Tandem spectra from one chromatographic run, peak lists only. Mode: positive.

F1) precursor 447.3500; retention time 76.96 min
strong (>30%): 141.138 307.248 429.442 431.287
medium (5-30%): 99.118 235.291 288.688 387.397 389.469
weak (<5%): 149.066 168.876 251.207 293.318 305.379 329.386 341.141 362.316 363.418 388.434 391.453 403.454

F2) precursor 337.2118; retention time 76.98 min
strong (>30%): 319.331
medium (5-30%): 191.247 278.246 279.346 280.349 295.314 301.366
weak (<5%): 149.033 157.175 169.214 208.193 209.269 223.193 248.043 252.192 265.253 273.223 281.330 293.341 294.697

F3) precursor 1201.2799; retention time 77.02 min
strong (>30%): 1183.560
medium (5-30%): 302.335 626.897 633.475 638.651 639.740 640.700 736.388 780.845 881.285 945.007 951.148 972.991 1004.774 1069.102 1085.398 1102.533 1103.432 1107.114 1112.560 1115.057 1119.237 1145.429 1148.700 1158.541 1165.772 1166.414 1184.358

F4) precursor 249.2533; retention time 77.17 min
strong (>30%): 132.158

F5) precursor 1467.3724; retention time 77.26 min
strong (>30%): 805.033 861.137 864.093 875.733 892.270 906.335 907.282 917.343 1379.972 1408.953 1410.624 1450.122 1451.014 1451.827
medium (5-30%): 585.761 637.053 833.195 859.282 889.298 891.289 939.403 1162.795 1217.091 1335.978 1383.521 1394.810 1407.742 1416.334

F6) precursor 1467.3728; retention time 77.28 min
strong (>30%): 891.399 905.291 906.169 933.237 1407.856 1448.984 1449.965 1450.763
medium (5-30%): 541.543 803.343 863.312 875.983 879.897 907.165 928.147 934.350 1158.669 1190.734 1274.129 1275.875 1297.520 1334.948 1348.838 1365.985 1382.808 1409.958 1410.768 1430.950

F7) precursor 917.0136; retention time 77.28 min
strong (>30%): 917.014
medium (5-30%): 300.326 352.393 356.388
weak (<5%): 282.315 296.331 328.357 338.378 899.002

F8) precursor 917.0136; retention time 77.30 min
strong (>30%): 899.318 900.282
weak (<5%): 898.302

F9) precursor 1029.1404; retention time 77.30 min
strong (>30%): 184.073 1011.116
medium (5-30%): 116.107 220.115 284.840 295.998 300.300 352.960 370.033 370.773 478.051 631.192 678.042 687.099 828.057

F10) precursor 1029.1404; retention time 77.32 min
strong (>30%): 1011.391 1012.492
medium (5-30%): 773.119 824.651 929.669 931.154 943.657 969.150 969.976 971.242 983.730 986.413 987.545 993.754 999.313
weak (<5%): 462.567 623.696 708.629 729.897 761.214 840.089 846.037 883.854 917.912 944.706 967.160 985.697 1003.252

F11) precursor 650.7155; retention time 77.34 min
strong (>30%): 632.910
medium (5-30%): 590.582 633.842
weak (<5%): 592.733 594.618 634.718

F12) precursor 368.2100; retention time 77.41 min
strong (>30%): 132.174
medium (5-30%): 349.684
weak (<5%): 132.974 307.698 340.372

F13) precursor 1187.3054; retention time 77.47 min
strong (>30%): 1169.546
medium (5-30%): 606.984 607.934 608.949 620.952 625.897 635.092 737.542 879.102 916.448 935.204 983.295 1069.225 1071.421 1080.344 1101.262 1127.332 1128.269 1129.606 1132.504 1134.597 1143.391 1150.668 1157.941 1162.561 1170.561 1172.560 1178.926

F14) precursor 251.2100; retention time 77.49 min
strong (>30%): 154.141
medium (5-30%): 124.157 154.987
weak (<5%): 117.134 149.113 169.140

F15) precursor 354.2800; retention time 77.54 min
strong (>30%): 103.096 175.143 337.311
medium (5-30%): 118.150 336.416
weak (<5%): 294.251

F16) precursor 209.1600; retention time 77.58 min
strong (>30%): 149.089 167.159 191.122
medium (5-30%): 166.207 191.790
weak (<5%): 153.182

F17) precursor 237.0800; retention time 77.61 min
strong (>30%): 116.968 195.036
medium (5-30%): 237.083
weak (<5%): 134.978

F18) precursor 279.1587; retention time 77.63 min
strong (>30%): 205.088
medium (5-30%): 149.112 205.859

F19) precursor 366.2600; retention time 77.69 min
strong (>30%): 154.120 366.260
medium (5-30%): 106.909 123.001 123.117 144.040 233.058 268.302 275.075 346.702 348.217

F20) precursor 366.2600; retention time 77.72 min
strong (>30%): 306.187 307.155 308.235 320.362 349.433
medium (5-30%): 168.110 179.068 198.173 202.259 225.266 235.265 252.299 265.312 266.297 279.289 281.150 292.210 302.362 309.327 310.361 321.335 322.343 323.246 324.367 334.322 338.899 350.408 356.705

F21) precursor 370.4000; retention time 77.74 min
strong (>30%): 285.313 295.265 310.353 311.242 312.183 329.169 353.346
medium (5-30%): 154.153 164.187 183.093 227.254 240.134 247.100 269.250 283.309 287.251 289.237 293.284 306.319 308.286 317.765 320.262 329.997 335.412 340.350 341.406 354.095 362.009

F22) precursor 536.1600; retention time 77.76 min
strong (>30%): 281.051 299.062 415.037 417.857 476.870
medium (5-30%): 149.045 167.056 221.084 223.063 239.095 302.909 320.919 322.915 344.977 358.843 359.028 433.852 434.861 451.863 476.758 503.108
weak (<5%): 304.903 341.017 392.850 494.880

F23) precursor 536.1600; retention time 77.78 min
strong (>30%): 503.271 519.262
medium (5-30%): 281.201
weak (<5%): 477.181 517.711 520.189

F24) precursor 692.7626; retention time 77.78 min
strong (>30%): 692.765
medium (5-30%): 352.394 356.389 380.425 674.754
weak (<5%): 184.073 284.333 338.377 340.393 366.409 384.419 675.768

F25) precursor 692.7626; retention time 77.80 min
strong (>30%): 674.954 675.918
medium (5-30%): 631.897 632.748
weak (<5%): 577.715 607.776 634.529 635.352 657.325 676.915

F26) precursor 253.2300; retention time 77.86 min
strong (>30%): 141.174 211.169 236.300
medium (5-30%): 182.090 193.182 194.236 195.249 197.083 237.121
weak (<5%): 169.205 179.189 211.874

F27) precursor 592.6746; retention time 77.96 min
strong (>30%): 591.663 592.674
weak (<5%): 591.861 591.904 591.949 592.037 592.210 592.297 592.339 592.386 592.427 592.469 592.515 592.866 592.904 592.950

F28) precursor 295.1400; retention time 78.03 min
strong (>30%): 141.179 195.245 239.004 253.301
medium (5-30%): 162.917 169.116 179.126 209.262 210.202 211.243 226.205 234.734 239.816 247.209 259.301

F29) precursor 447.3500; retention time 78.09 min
strong (>30%): 141.085 289.159 431.300
medium (5-30%): 99.093 141.845 149.152 289.932 307.302 363.372 389.395 429.445 430.434
weak (<5%): 195.912 287.180 308.277 318.877 343.271 361.825 387.278 404.863 406.378 432.199

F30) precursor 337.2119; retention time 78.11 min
strong (>30%): 319.397
medium (5-30%): 179.229 253.278 261.262 277.239 278.199 291.312 293.358 295.348 301.335 320.359
weak (<5%): 125.081 151.181 153.163 162.123 193.115 216.933 219.242 224.276 233.256 237.292 251.266 281.349 292.345 327.212

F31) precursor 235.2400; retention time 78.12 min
strong (>30%): 138.160 193.178 217.259
medium (5-30%): 136.114 138.867 151.195 173.223 175.176 176.172 192.186 218.261
weak (<5%): 135.153 147.147 154.010 191.200 218.972

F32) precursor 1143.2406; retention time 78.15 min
strong (>30%): 891.764 1125.638 1126.410
medium (5-30%): 581.850 606.989 607.965 621.023 690.764 736.768 776.613 777.933 806.820 808.930 844.118 875.300 913.476 944.979 947.777 955.310 1019.443 1046.499 1058.718 1065.152 1067.412 1083.574 1084.174 1085.127 1113.463

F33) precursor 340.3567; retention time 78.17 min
strong (>30%): 322.381 323.367
medium (5-30%): 104.074 255.278 266.302 280.299 281.281 282.231 297.312 298.296 304.362 305.362 325.198
weak (<5%): 153.198 202.259 243.188 244.261 245.267 250.246 251.296 256.247 263.321 264.272 267.335 279.321 283.312 299.008 308.015

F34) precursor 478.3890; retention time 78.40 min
strong (>30%): 418.350 419.276 420.433 433.477 434.436 459.673 461.543
medium (5-30%): 123.125 165.120 305.345 330.753 338.732 346.401 348.764 367.310 371.661 385.398 389.327 391.455 393.482 395.360 401.682 421.292 435.673 437.381 442.353 443.543 469.572

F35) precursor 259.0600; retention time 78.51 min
strong (>30%): 185.172 199.240 229.265
medium (5-30%): 156.124 157.202 158.199 175.015 181.210 201.254 203.245
weak (<5%): 113.086 125.955 149.124 171.915 177.137 185.995

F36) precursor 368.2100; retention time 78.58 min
strong (>30%): 350.394 351.363
medium (5-30%): 192.006 215.136 283.244 284.293 296.348 309.369 310.184 311.296 322.380 324.308 326.390 339.773
weak (<5%): 159.081 160.200 181.224 190.216 200.137 208.248 213.085 266.268 290.173 293.361 312.290

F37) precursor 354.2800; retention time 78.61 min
strong (>30%): 103.116 175.107 337.394
medium (5-30%): 118.159
weak (<5%): 175.918 294.277

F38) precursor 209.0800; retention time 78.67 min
strong (>30%): 149.103 167.138 191.111
medium (5-30%): 192.040
weak (<5%): 111.145 113.151 138.176 139.163 153.172 168.045 181.226

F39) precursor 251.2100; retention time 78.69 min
strong (>30%): 175.222 193.204
medium (5-30%): 59.050 108.069 111.149 113.927 115.031 136.143 151.178 165.186 211.089 224.207 232.182

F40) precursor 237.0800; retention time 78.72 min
strong (>30%): 116.968 195.036
medium (5-30%): 237.083
weak (<5%): 134.978

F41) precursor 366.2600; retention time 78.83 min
strong (>30%): 154.120 268.299 348.213
medium (5-30%): 106.911 108.121 123.117 157.896 205.073 266.011 282.280 298.935 335.229 348.334

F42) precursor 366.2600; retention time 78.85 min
strong (>30%): 348.374
medium (5-30%): 142.185 204.254 225.260 227.036 262.171 263.196 268.834 291.294 303.343 307.297 308.337 309.369 310.796 321.313 322.656 338.677
weak (<5%): 110.867 149.813 184.184 251.294 280.315 284.329 323.358 331.831

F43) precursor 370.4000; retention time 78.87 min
strong (>30%): 285.191 310.294 312.279 328.406 329.142 353.385
medium (5-30%): 195.137 224.871 227.200 241.271 254.224 255.145 256.264 259.125 282.312 288.247 289.159 295.263 309.151 311.329 313.175 314.306 316.724 326.345 327.361 334.410 335.361 336.122

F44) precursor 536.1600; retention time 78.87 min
strong (>30%): 149.045 281.051 299.062 415.036 417.857 476.870
medium (5-30%): 167.055 221.084 223.064 239.095 302.909 320.919 322.915 341.018 344.976 358.843 359.029 434.860 451.861 476.759 503.107
weak (<5%): 225.042 297.082 304.905 392.851 433.850 494.880

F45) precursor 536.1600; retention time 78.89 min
strong (>30%): 503.276 519.264
medium (5-30%): 281.244 517.805 519.908
weak (<5%): 476.232 477.054

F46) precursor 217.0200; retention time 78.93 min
strong (>30%): 157.188 158.031 173.160 198.197 199.255
medium (5-30%): 113.148 114.008 131.143 133.147 143.165 153.957 159.102 171.832 174.140 175.146 176.145 189.136
weak (<5%): 101.100 119.138 125.063 167.046 177.096

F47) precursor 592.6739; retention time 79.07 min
strong (>30%): 591.664 592.675
weak (<5%): 591.427 591.468 591.513 591.949 591.991 592.036 592.125 592.165 592.255 592.296 592.341 592.382 592.429 592.471 592.512 592.825 592.865 592.951

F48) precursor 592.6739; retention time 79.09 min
strong (>30%): 574.749 575.735

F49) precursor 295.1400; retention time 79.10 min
strong (>30%): 238.288 277.288 278.330
medium (5-30%): 237.292 253.238 259.321
weak (<5%): 138.145 207.161 211.198 239.299 249.267 250.287 251.277 267.260

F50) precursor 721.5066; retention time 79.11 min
strong (>30%): 184.073
medium (5-30%): 185.077
weak (<5%): 469.193 592.672 595.333

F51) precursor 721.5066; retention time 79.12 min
strong (>30%): 184.178 580.852 595.490 636.396 661.521 663.647 702.942 703.837 704.809
medium (5-30%): 373.447 442.335 493.687 575.584 578.773 597.775 603.727 606.904 660.027 662.751 664.654 666.502 676.744 677.617 678.651 679.445 685.443 686.157 705.803

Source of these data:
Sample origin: Homo sapiens
Instrument: LTQ Orbitrap Velos
Treatment: mock infection
Time: 24 h
Material: primary human airway epithelial cells
Method: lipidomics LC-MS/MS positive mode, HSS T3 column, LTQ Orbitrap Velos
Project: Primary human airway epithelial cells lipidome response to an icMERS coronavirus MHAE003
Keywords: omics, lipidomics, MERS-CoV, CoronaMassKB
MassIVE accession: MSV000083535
